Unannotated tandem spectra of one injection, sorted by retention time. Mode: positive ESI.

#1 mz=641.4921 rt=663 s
345.2488 / 14, 345.2054 / 7, 344.2365 / 11, 343.2320 / 100, 341.2141 / 12, 321.2481 / 15, 251.2027 / 8, 207.1849 / 7, 185.0168 / 9, 139.1361 / 7

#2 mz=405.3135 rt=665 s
387.3058 / 2, 205.1299 / 4, 191.1127 / 15, 177.0972 / 3, 152.0842 / 12, 151.0807 / 100, 123.0850 / 5

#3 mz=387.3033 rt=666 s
205.1312 / 24, 192.1143 / 17, 191.1132 / 100, 190.1053 / 15, 189.1322 / 26, 187.1157 / 21, 177.0970 / 30, 163.1195 / 18, 151.0794 / 74, 149.0993 / 20

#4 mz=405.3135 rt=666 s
205.1284 / 3, 191.1126 / 13, 177.0965 / 3, 152.0844 / 11, 151.0809 / 100, 123.0857 / 5

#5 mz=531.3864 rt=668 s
531.3860 / 100, 529.3599 / 18, 343.2438 / 18, 281.1736 / 16, 227.2657 / 14, 225.1799 / 16, 219.0378 / 14, 177.1160 / 23, 165.1126 / 14, 107.0920 / 15

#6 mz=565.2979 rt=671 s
565.2993 / 100, 545.3413 / 10, 519.2427 / 10, 461.2904 / 11, 427.2871 / 10, 327.2415 / 11, 169.1033 / 11, 161.1396 / 12, 141.0986 / 14, 135.0517 / 10

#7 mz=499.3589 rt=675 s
499.3574 / 100, 497.3766 / 60, 458.2302 / 23, 336.2769 / 26, 271.1689 / 24, 195.0679 / 23, 187.1521 / 43, 139.1179 / 31, 133.1151 / 23, 133.0040 / 27

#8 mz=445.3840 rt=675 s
427.3837 / 5, 204.1169 / 3, 203.1127 / 15, 191.1098 / 4, 177.0968 / 9, 166.1000 / 12, 165.0965 / 100, 149.1017 / 6, 137.1004 / 8, 136.0786 / 4

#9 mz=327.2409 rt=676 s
327.2424 / 100, 308.2717 / 13, 285.1839 / 14, 267.1813 / 12, 201.0175 / 12, 183.1240 / 15, 161.1398 / 19, 150.1409 / 14, 113.0642 / 11, 109.0611 / 11

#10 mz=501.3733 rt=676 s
501.3725 / 100, 499.3972 / 17, 499.3626 / 25, 427.3672 / 12, 319.3113 / 10, 273.1973 / 12, 273.1771 / 11, 177.0615 / 33, 169.1075 / 9, 124.0785 / 9

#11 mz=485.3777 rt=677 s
485.3792 / 100, 483.3687 / 7, 482.3801 / 4, 482.3220 / 3, 321.2893 / 5, 205.1012 / 3, 191.1087 / 3, 166.0964 / 4, 165.0986 / 4, 123.1238 / 3

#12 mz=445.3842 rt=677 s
427.3670 / 3, 204.1151 / 3, 203.1134 / 14, 177.0962 / 5, 166.0999 / 11, 165.0969 / 100, 165.0635 / 4, 149.1029 / 4, 137.1014 / 6, 136.0817 / 4

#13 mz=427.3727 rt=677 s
231.1492 / 19, 203.1835 / 19, 203.1133 / 36, 189.0946 / 24, 177.1657 / 17, 177.0958 / 31, 166.1003 / 24, 165.0955 / 100, 151.0798 / 76, 149.0997 / 32

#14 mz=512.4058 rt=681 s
509.3322 / 17, 439.3842 / 19, 377.3628 / 21, 369.3661 / 24, 187.1506 / 18, 166.1646 / 16, 159.1212 / 24, 147.1210 / 20, 142.0323 / 100, 92.0671 / 17

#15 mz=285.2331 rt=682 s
285.2318 / 100, 223.1362 / 20, 203.1508 / 24, 187.1523 / 21, 171.1249 / 24, 161.0910 / 22, 143.0924 / 22, 131.0906 / 22, 121.1046 / 32, 109.1007 / 38

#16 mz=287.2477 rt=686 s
287.2465 / 100, 285.2327 / 29, 175.1618 / 15, 171.1246 / 13, 161.0994 / 12, 159.1244 / 14, 147.1288 / 13, 143.0863 / 12, 109.1070 / 14, 105.0738 / 18

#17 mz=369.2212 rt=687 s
369.2191 / 100, 351.1449 / 11, 327.2367 / 25, 285.1801 / 13, 249.9797 / 12, 213.0232 / 11, 193.0707 / 13, 176.0654 / 12, 153.0610 / 11, 128.0828 / 11

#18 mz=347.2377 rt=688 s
217.0895 / 11, 161.0316 / 33, 158.1163 / 10, 143.0215 / 75, 133.0696 / 10, 133.0372 / 69, 115.0253 / 13, 105.0305 / 11, 105.0053 / 100, 89.0110 / 18

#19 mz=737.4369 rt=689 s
735.6315 / 13, 735.5070 / 47, 721.4910 / 10, 392.2097 / 22, 391.3024 / 10, 391.2717 / 19, 391.2036 / 100, 369.2178 / 12, 195.1281 / 12, 184.0815 / 11

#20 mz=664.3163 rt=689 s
664.3151 / 100, 370.2205 / 15, 369.2238 / 41, 335.2728 / 28, 321.2504 / 27, 317.2528 / 16, 180.1073 / 18, 169.1037 / 20, 136.1265 / 15, 95.0879 / 22

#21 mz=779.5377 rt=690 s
779.5452 / 100, 483.9224 / 13, 477.3942 / 13, 435.3192 / 13, 433.2938 / 16, 429.1162 / 15, 215.1856 / 20, 184.0779 / 13, 180.0573 / 15, 129.1106 / 13

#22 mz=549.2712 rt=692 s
549.2715 / 100, 547.5100 / 5, 546.5085 / 5, 523.2861 / 6, 522.2811 / 17, 521.2732 / 48, 493.2780 / 9, 461.2172 / 7, 433.2209 / 8, 421.2527 / 6

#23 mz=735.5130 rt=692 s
735.5153 / 100, 733.4907 / 13, 631.2660 / 8, 391.1982 / 8, 369.2238 / 9, 361.1875 / 9, 258.1510 / 11, 244.1436 / 8, 235.1280 / 9, 184.0772 / 11

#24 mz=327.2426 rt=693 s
327.2430 / 100, 323.7825 / 15, 257.1790 / 16, 181.0675 / 15, 163.1521 / 17, 149.1342 / 21, 149.0887 / 16, 139.1160 / 22, 121.1078 / 31, 98.9866 / 16

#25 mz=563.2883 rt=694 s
563.2885 / 100, 561.4363 / 21, 560.4272 / 8, 505.2742 / 6, 504.2758 / 6, 421.2395 / 6, 309.2228 / 6, 201.1762 / 6, 137.1093 / 5, 137.0674 / 7

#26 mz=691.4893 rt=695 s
691.4904 / 100, 689.5159 / 7, 689.4230 / 7, 633.4697 / 9, 473.3007 / 7, 364.1983 / 7, 361.2967 / 7, 361.2812 / 7, 165.1344 / 12, 98.9927 / 7

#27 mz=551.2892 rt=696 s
551.2899 / 100, 549.2714 / 6, 525.2996 / 3, 524.2946 / 15, 523.2932 / 38, 496.2996 / 3, 495.2962 / 5, 478.2552 / 4, 463.2350 / 4, 423.2743 / 4

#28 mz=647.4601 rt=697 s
647.4604 / 100, 589.4561 / 11, 369.2230 / 7, 352.2664 / 8, 351.2649 / 10, 335.2671 / 13, 333.2524 / 8, 321.2518 / 11, 301.1485 / 7, 177.1334 / 8

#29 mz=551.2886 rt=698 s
551.2897 / 100, 525.2994 / 2, 524.2952 / 13, 523.2926 / 34, 496.3006 / 3, 495.2952 / 7, 463.2297 / 4, 449.2496 / 3, 435.2382 / 4, 423.2713 / 4

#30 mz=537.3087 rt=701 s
537.3086 / 100, 522.2822 / 8, 511.3205 / 4, 510.3147 / 18, 509.3126 / 40, 508.2693 / 5, 449.2517 / 4, 437.2888 / 13, 436.2808 / 4, 422.2622 / 5

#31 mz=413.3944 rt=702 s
203.1532 / 16, 190.1370 / 13, 189.1625 / 7, 189.1359 / 73, 175.1175 / 17, 174.1124 / 14, 161.1031 / 7, 150.1028 / 15, 149.1019 / 100, 121.1084 / 9

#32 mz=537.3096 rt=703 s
537.3098 / 100, 523.2850 / 3, 522.2842 / 7, 511.3206 / 3, 510.3170 / 13, 509.3136 / 38, 508.2675 / 4, 438.2906 / 3, 437.2878 / 9, 422.2645 / 3

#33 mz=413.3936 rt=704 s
331.2978 / 10, 203.1494 / 13, 190.1397 / 21, 189.1355 / 46, 175.1190 / 13, 165.0934 / 12, 150.1026 / 15, 149.1015 / 100, 123.1255 / 10, 121.1032 / 22

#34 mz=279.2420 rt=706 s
222.1244 / 14, 192.9229 / 12, 165.0970 / 18, 150.0303 / 19, 149.0537 / 16, 149.0291 / 100, 135.0872 / 15, 128.1146 / 14, 121.0313 / 19, 93.0715 / 15

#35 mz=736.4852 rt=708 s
310.1033 / 6, 309.1055 / 16, 308.1034 / 100, 291.0741 / 12, 233.0668 / 15, 181.0566 / 7, 179.0557 / 83, 166.1017 / 6, 165.0975 / 58, 162.0279 / 32

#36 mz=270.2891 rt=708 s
270.2892 / 100, 258.2125 / 23, 201.1734 / 18, 174.9966 / 14, 165.0984 / 15, 145.1107 / 19, 135.1212 / 22, 131.0938 / 14, 121.1065 / 13, 97.0697 / 16

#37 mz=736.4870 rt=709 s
308.1046 / 100, 245.0665 / 7, 233.0666 / 26, 180.0578 / 13, 179.0552 / 54, 166.0999 / 10, 165.0980 / 64, 162.0298 / 12, 144.0216 / 8, 130.0573 / 7

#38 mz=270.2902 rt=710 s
270.2916 / 100, 203.1551 / 20, 161.0995 / 22, 160.1331 / 16, 145.1048 / 39, 137.1655 / 16, 133.1069 / 26, 123.0849 / 24, 121.0644 / 24, 111.0850 / 23

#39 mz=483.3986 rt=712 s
483.3985 / 100, 481.3864 / 49, 481.2987 / 16, 466.8925 / 13, 404.6837 / 13, 392.7565 / 14, 234.1243 / 14, 202.1790 / 13, 172.0775 / 19, 147.0887 / 14

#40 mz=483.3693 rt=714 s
483.3663 / 100, 481.3870 / 29, 481.3395 / 14, 465.3586 / 22, 436.2624 / 10, 383.3024 / 12, 347.1123 / 11, 174.1274 / 10, 161.1381 / 10, 133.1053 / 11

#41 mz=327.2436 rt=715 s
327.2432 / 100, 252.2142 / 13, 249.1707 / 13, 247.0407 / 14, 178.1429 / 15, 171.1529 / 15, 149.1064 / 14, 119.0888 / 16, 107.0555 / 13, 97.0691 / 13

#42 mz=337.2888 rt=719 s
337.2868 / 100, 259.1414 / 19, 219.0556 / 17, 197.0182 / 36, 193.0403 / 17, 189.0070 / 18, 185.0059 / 18, 183.0441 / 17, 173.0042 / 33, 109.1031 / 17

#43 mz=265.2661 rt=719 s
265.2662 / 63, 163.1555 / 44, 149.1409 / 74, 135.1221 / 76, 121.1087 / 100, 109.1071 / 81, 97.0696 / 47, 95.0909 / 47, 93.0738 / 49, 91.0606 / 59

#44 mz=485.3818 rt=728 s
485.3817 / 100, 483.3624 / 13, 482.3843 / 3, 466.3581 / 4, 465.3548 / 4, 336.2834 / 2, 256.2017 / 2, 189.1296 / 2, 149.1436 / 2, 124.0973 / 2

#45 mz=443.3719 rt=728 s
205.1330 / 3, 191.1128 / 4, 177.0950 / 3, 166.1083 / 2, 165.0987 / 12, 163.1173 / 4, 150.1046 / 11, 149.1024 / 100, 123.1216 / 2, 121.1069 / 2

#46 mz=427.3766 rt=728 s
231.1472 / 8, 205.1318 / 17, 203.1149 / 11, 191.1144 / 24, 177.0979 / 17, 175.1211 / 10, 166.1020 / 11, 165.0980 / 100, 163.1172 / 9, 149.1021 / 15

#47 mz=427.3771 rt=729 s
219.1466 / 11, 205.1311 / 16, 203.1161 / 9, 191.1143 / 17, 187.1183 / 10, 177.0992 / 9, 166.0998 / 13, 165.0983 / 100, 163.1195 / 16, 149.1022 / 15

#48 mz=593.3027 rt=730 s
593.3038 / 100, 535.2885 / 2, 534.2816 / 6, 533.2766 / 12, 520.2622 / 1, 490.2930 / 2, 489.2851 / 5, 476.2735 / 1, 475.2706 / 1, 450.3017 / 1

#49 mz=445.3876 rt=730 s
217.1279 / 12, 205.1297 / 20, 203.1151 / 22, 191.1149 / 15, 177.1347 / 12, 177.1002 / 17, 175.1169 / 16, 165.0976 / 91, 151.0824 / 12, 149.1023 / 100

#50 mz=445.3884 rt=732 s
205.1325 / 20, 203.1180 / 22, 191.1142 / 22, 189.1000 / 15, 166.0981 / 14, 165.0990 / 69, 150.1066 / 19, 149.1026 / 100, 121.1076 / 12, 105.0784 / 13

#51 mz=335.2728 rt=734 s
335.2713 / 100, 293.1574 / 6, 275.2645 / 5, 262.8442 / 4, 248.2592 / 5, 241.1025 / 4, 207.2311 / 4, 141.1314 / 5, 136.1242 / 4, 111.1273 / 4

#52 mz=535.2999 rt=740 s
535.3002 / 100, 520.2707 / 2, 508.3021 / 1, 507.2986 / 4, 506.2545 / 1, 477.2823 / 2, 476.2795 / 7, 464.3092 / 2, 463.3064 / 5, 447.2400 / 1

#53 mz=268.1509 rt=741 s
238.1388 / 100, 224.1250 / 18, 217.1321 / 20, 216.1057 / 28, 210.1219 / 28, 209.1161 / 27, 203.1145 / 19, 202.1072 / 53, 197.1167 / 17, 195.1005 / 34

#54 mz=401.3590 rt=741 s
191.1145 / 15, 178.1018 / 5, 177.0992 / 27, 164.0863 / 2, 163.0824 / 12, 151.0821 / 6, 149.1015 / 2, 138.0692 / 11, 137.0657 / 100, 109.0696 / 7

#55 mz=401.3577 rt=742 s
191.1131 / 8, 178.1034 / 5, 177.0988 / 25, 163.0816 / 12, 151.0808 / 7, 149.0990 / 3, 138.0689 / 12, 137.0658 / 100, 121.0675 / 4, 109.0698 / 5

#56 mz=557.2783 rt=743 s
557.2753 / 62, 555.3980 / 38, 540.2662 / 37, 539.2723 / 100, 513.2914 / 34, 335.2721 / 29, 322.3009 / 26, 301.2213 / 36, 215.1884 / 33, 187.0655 / 60

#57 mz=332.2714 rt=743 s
281.2611 / 46, 253.2637 / 63, 235.2523 / 52, 161.1399 / 46, 147.1217 / 83, 141.1353 / 100, 124.1259 / 47, 123.1201 / 43, 109.1069 / 59, 95.0875 / 38

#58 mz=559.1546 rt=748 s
559.1534 / 100, 557.2652 / 23, 500.1539 / 24, 359.0764 / 20, 358.0826 / 35, 357.0744 / 26, 287.0081 / 20, 286.0222 / 19, 224.0746 / 18, 191.1548 / 18

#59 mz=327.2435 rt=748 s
327.2405 / 100, 281.2667 / 25, 253.2595 / 18, 179.1922 / 22, 165.1211 / 21, 147.1211 / 19, 141.1329 / 54, 123.1224 / 20, 121.1083 / 18, 95.0895 / 33

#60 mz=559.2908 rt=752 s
559.2928 / 100, 557.4472 / 12, 557.2766 / 13, 541.2773 / 12, 385.1049 / 10, 348.8639 / 9, 339.2738 / 9, 304.2229 / 11, 281.1366 / 11, 187.0648 / 12

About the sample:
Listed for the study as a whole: Homo sapiens, Rattus norvegicus
Mass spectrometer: maXis
Preparation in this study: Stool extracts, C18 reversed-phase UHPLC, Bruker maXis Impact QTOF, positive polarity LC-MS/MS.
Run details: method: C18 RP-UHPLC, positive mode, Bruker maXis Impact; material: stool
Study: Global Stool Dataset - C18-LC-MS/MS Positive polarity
